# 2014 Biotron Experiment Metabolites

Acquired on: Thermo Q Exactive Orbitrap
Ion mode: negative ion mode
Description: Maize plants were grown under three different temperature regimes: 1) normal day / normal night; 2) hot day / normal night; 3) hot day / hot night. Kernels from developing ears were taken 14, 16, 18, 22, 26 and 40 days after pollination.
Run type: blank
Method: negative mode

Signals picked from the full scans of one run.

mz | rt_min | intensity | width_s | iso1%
140.9861 | 8.15 | 3.8e4 | 10 | -
131.0714 | 8.15 | 3.2e4 | 33 | -
275.9182 | 8.15 | 2.4e4 | 24 | -
185.0817 | 8.15 | 2.4e4 | 11 | -
338.9713 | 8.15 | 2.1e4 | 7 | -
179.0559 | 8.15 | 1.9e4 | 14 | -
112.9610 | 8.15 | 1.6e4 | 5 | -
90.9854 | 8.15 | 1.5e4 | 4 | -
174.9497 | 8.16 | 3.5e4 | 4 | -
126.0196 | 8.16 | 1.7e4 | 12 | -
78.9585 | 8.17 | 2.9e4 | 6 | -
91.0216 | 8.17 | 1.9e4 | 2 | -
96.9597 | 8.19 | 1.8e5 | 5 | -
146.9610 | 8.19 | 1.5e5 | 5 | -
78.9585 | 8.19 | 2.8e4 | 4 | -
113.0108 | 8.19 | 2.3e4 | 7 | -
75.0081 | 8.20 | 8.0e4 | 22 | -
120.0202 | 8.20 | 1.5e4 | 4 | -
168.9056 | 8.21 | 3.2e4 | 85 | -
91.0215 | 8.21 | 2.0e4 | 2 | -
308.9159 | 8.22 | 2.6e4 | 3 | -
233.9306 | 8.22 | 2.7e4 | 26 | -
93.0075 | 8.23 | 1.1e5 | 11 | -
204.9562 | 8.23 | 8.8e4 | 560 | -
203.0925 | 8.23 | 3.2e4 | 7 | -
96.9597 | 8.24 | 1.9e5 | 3 | -
256.9367 | 8.24 | 3.0e4 | 38 | -
165.0192 | 8.25 | 1.9e5 | 22 | 10
254.9885 | 8.25 | 1.7e4 | 6 | -
90.9799 | 8.25 | 3.4e4 | 16 | -
197.0816 | 8.25 | 2.1e4 | 5 | -
314.9236 | 8.26 | 1.6e4 | 5 | -
91.0125 | 8.28 | 4.9e4 | 6 | -
233.0067 | 8.29 | 2.3e4 | 17 | -
303.9135 | 8.29 | 2.8e4 | 81 | -
222.9150 | 8.30 | 2.2e4 | 3 | -
91.0215 | 8.30 | 1.9e4 | 5 | -
143.0349 | 8.30 | 1.6e4 | 6 | -
96.9597 | 8.31 | 2.0e5 | 3 | -
140.9861 | 8.31 | 4.2e4 | 6 | -
174.9309 | 8.31 | 2.2e4 | 4 | -
222.9615 | 8.31 | 2.0e4 | 2 | -
91.0932 | 8.31 | 1.6e4 | 13 | -
90.9937 | 8.32 | 4.8e4 | 8 | -
257.9132 | 8.32 | 1.7e4 | 6 | -
328.8607 | 8.32 | 1.6e4 | 3 | -
78.9585 | 8.32 | 3.3e4 | 24 | -
123.0563 | 8.32 | 1.7e4 | 7 | -
113.0109 | 8.32 | 1.6e4 | 6 | -
151.0124 | 8.34 | 1.6e4 | 11 | -
365.8864 | 8.34 | 1.6e4 | 4 | -
514.8926 | 8.35 | 5.1e4 | 259 | -
135.0200 | 8.35 | 1.5e4 | 8 | -
186.1135 | 8.35 | 1.5e5 | 4 | -
90.9848 | 8.35 | 1.9e4 | 4 | -
162.8932 | 8.35 | 1.8e4 | 13 | -
174.9813 | 8.35 | 1.7e4 | 7 | -
75.0081 | 8.36 | 6.9e4 | 2 | -
254.1010 | 8.36 | 2.2e4 | 5 | -
96.9597 | 8.37 | 1.9e5 | 2 | -
308.9110 | 8.37 | 2.3e4 | 2 | -
205.9357 | 8.37 | 2.1e4 | 9 | -
112.9599 | 8.37 | 2.1e4 | 4 | -
430.8602 | 8.37 | 2.0e4 | 4 | -
312.8850 | 8.37 | 1.6e4 | 5 | -
146.9610 | 8.38 | 1.5e5 | 6 | -
140.9861 | 8.38 | 3.9e4 | 4 | -
106.0408 | 8.38 | 2.5e4 | 12 | -
262.9758 | 8.38 | 1.8e4 | 19 | -
113.0112 | 8.38 | 1.6e4 | 5 | -
213.9638 | 8.38 | 2.8e4 | 8 | -
155.9774 | 8.40 | 2.2e4 | 22 | -
440.8891 | 8.41 | 4.6e4 | 201 | -
324.9241 | 8.41 | 1.5e4 | 4 | -
146.9609 | 8.41 | 1.5e5 | 1 | -
75.0081 | 8.42 | 7.2e4 | 1 | -
226.9181 | 8.42 | 2.4e4 | 97 | -
112.9822 | 8.42 | 8.2e4 | 11 | -
182.9210 | 8.42 | 5.1e4 | 95 | -
504.8646 | 8.42 | 1.9e4 | 3 | -
174.9497 | 8.43 | 3.0e4 | 9 | -
300.9318 | 8.44 | 3.9e4 | 339 | -
247.1187 | 8.44 | 3.4e4 | 4 | -
178.9571 | 8.44 | 1.9e4 | 3 | -
98.0243 | 8.45 | 6.2e4 | 252 | -
148.9494 | 8.45 | 1.6e4 | 4 | -
93.0075 | 8.46 | 1.1e5 | 29 | -
257.9133 | 8.46 | 1.7e4 | 11 | -
138.8601 | 8.47 | 2.7e4 | 71 | -
244.8973 | 8.47 | 2.2e4 | 12 | -
208.3835 | 8.47 | 1.5e4 | 6 | -
140.9861 | 8.47 | 4.3e4 | 5 | -
191.9322 | 8.48 | 3.6e4 | 119 | -
118.0297 | 8.48 | 2.3e4 | 11 | -
288.9363 | 8.48 | 1.5e4 | 5 | -
113.0109 | 8.49 | 1.9e4 | 5 | -
113.1100 | 8.49 | 2.0e4 | 4 | -
312.9352 | 8.49 | 1.8e4 | 17 | -
91.0271 | 8.50 | 2.5e4 | 5 | -
91.0932 | 8.50 | 1.7e4 | 4 | -
96.9597 | 8.51 | 2.0e5 | 2 | -
146.9610 | 8.51 | 1.5e5 | 6 | -
75.0081 | 8.51 | 7.0e4 | 5 | -
266.8476 | 8.51 | 1.9e4 | 12 | -
308.9157 | 8.51 | 2.7e4 | 17 | -
90.9848 | 8.51 | 1.7e4 | 7 | -
112.9597 | 8.52 | 1.7e4 | 6 | -
217.1077 | 8.52 | 1.7e4 | 5 | -
185.0816 | 8.54 | 2.6e4 | 10 | -
508.8756 | 8.55 | 2.6e4 | 37 | -
89.0240 | 8.56 | 1.3e5 | 32 | -
75.0081 | 8.57 | 7.0e4 | 7 | -
130.9925 | 8.57 | 3.3e4 | 30 | -
324.9073 | 8.57 | 1.6e4 | 2 | -
113.0168 | 8.57 | 3.9e4 | 15 | -
153.0191 | 8.57 | 1.9e4 | 18 | -
96.9597 | 8.58 | 1.9e5 | 5 | -
146.9610 | 8.58 | 1.6e5 | 4 | -
140.9861 | 8.58 | 4.7e4 | 5 | -
187.0975 | 8.58 | 3.0e4 | 11 | -
92.0249 | 8.59 | 1.9e4 | 9 | -
140.9861 | 8.59 | 4.5e4 | 2 | -
365.8857 | 8.59 | 1.6e4 | 4 | -
194.9664 | 8.60 | 4.5e4 | 194 | -
338.9712 | 8.60 | 1.6e4 | 3 | -
136.8631 | 8.61 | 1.4e5 | 182 | -
146.9610 | 8.62 | 1.6e5 | 5 | -
91.0215 | 8.62 | 1.7e4 | 7 | -
296.9813 | 8.62 | 1.7e4 | 3 | -
96.9597 | 8.64 | 1.9e5 | 4 | -
112.9822 | 8.64 | 9.0e4 | 16 | -
183.9917 | 8.64 | 2.8e4 | 31 | -
194.9884 | 8.65 | 1.0e5 | 67 | -
112.9597 | 8.65 | 2.0e4 | 2 | -
94.9247 | 8.65 | 1.6e4 | 9 | -
257.0343 | 8.66 | 1.7e4 | 5 | -
75.0081 | 8.67 | 6.6e4 | 2 | -
130.9655 | 8.67 | 2.8e4 | 118 | -
89.0240 | 8.67 | 1.3e5 | 8 | -
263.0507 | 8.67 | 5.4e4 | 6 | -
123.0087 | 8.67 | 1.9e4 | 6 | -
126.0310 | 8.68 | 1.6e4 | 5 | -
195.0637 | 8.68 | 1.1e5 | 6 | 12
121.0294 | 8.68 | 6.6e4 | 49 | -
138.9068 | 8.68 | 1.5e4 | 2 | -
146.9610 | 8.69 | 1.6e5 | 2 | -
140.9861 | 8.69 | 4.5e4 | 8 | -
112.9605 | 8.69 | 2.0e4 | 3 | -
436.8775 | 8.70 | 2.9e4 | 236 | -
331.0380 | 8.70 | 1.6e4 | 5 | -
112.9726 | 8.71 | 7.0e4 | 17 | -
90.9938 | 8.71 | 6.0e4 | 14 | -
242.9000 | 8.71 | 1.6e4 | 3 | -
248.8998 | 8.71 | 2.5e4 | 18 | -
96.9597 | 8.72 | 1.9e5 | 3 | -
189.8889 | 8.72 | 2.7e4 | 5 | -
178.9571 | 8.72 | 1.8e4 | 4 | -
328.8609 | 8.72 | 1.8e4 | 3 | -
174.9814 | 8.72 | 1.5e4 | 4 | -
91.0214 | 8.72 | 1.5e4 | 6 | -
224.9991 | 8.72 | 1.8e4 | 12 | -
245.1392 | 8.73 | 1.8e4 | 6 | -
109.0406 | 8.73 | 1.6e4 | 5 | -
113.0116 | 8.75 | 2.0e4 | 1 | -
127.0150 | 8.75 | 8.5e4 | 3 | -
376.9019 | 8.75 | 2.0e4 | 8 | -
113.0104 | 8.77 | 1.6e4 | 3 | -
259.9187 | 8.77 | 2.0e4 | 6 | -
402.8980 | 8.77 | 1.7e4 | 11 | -
132.9917 | 8.78 | 1.5e4 | 3 | -
140.9861 | 8.79 | 4.4e4 | 3 | -
75.0081 | 8.81 | 7.5e4 | 6 | -
132.9463 | 8.81 | 1.8e4 | 3 | -
146.9234 | 8.82 | 5.6e4 | 205 | -
110.0359 | 8.82 | 2.3e4 | 8 | -
300.9022 | 8.82 | 7.5e4 | 313 | -
288.9530 | 8.82 | 1.5e4 | 4 | -
113.0109 | 8.83 | 1.5e4 | 4 | -
96.9597 | 8.84 | 2.0e5 | 7 | -
140.9861 | 8.84 | 4.6e4 | 6 | -
217.1077 | 8.84 | 3.8e4 | 5 | -
90.9806 | 8.84 | 3.3e4 | 11 | -
91.0216 | 8.84 | 1.7e4 | 4 | -
87.0083 | 8.84 | 2.0e5 | 18 | 5
361.2224 | 8.84 | 6.4e4 | 6 | -
174.9497 | 8.84 | 3.6e4 | 17 | -
261.1340 | 8.84 | 2.7e4 | 4 | -
262.9113 | 8.84 | 1.7e4 | 7 | -
429.2105 | 8.84 | 1.5e4 | 5 | -
168.9892 | 8.85 | 2.1e4 | 23 | -
112.9596 | 8.85 | 1.7e4 | 6 | -
102.9486 | 8.85 | 5.0e4 | 109 | -
90.9846 | 8.85 | 1.6e4 | 4 | -
239.0536 | 8.87 | 5.3e4 | 9 | -
127.0765 | 8.87 | 2.1e4 | 7 | -
482.8762 | 8.87 | 1.7e4 | 2 | -
324.9241 | 8.87 | 1.5e4 | 4 | -
261.0350 | 8.87 | 3.1e4 | 7 | -
212.9788 | 8.88 | 2.7e4 | 46 | -
181.9319 | 8.88 | 2.4e4 | 48 | -
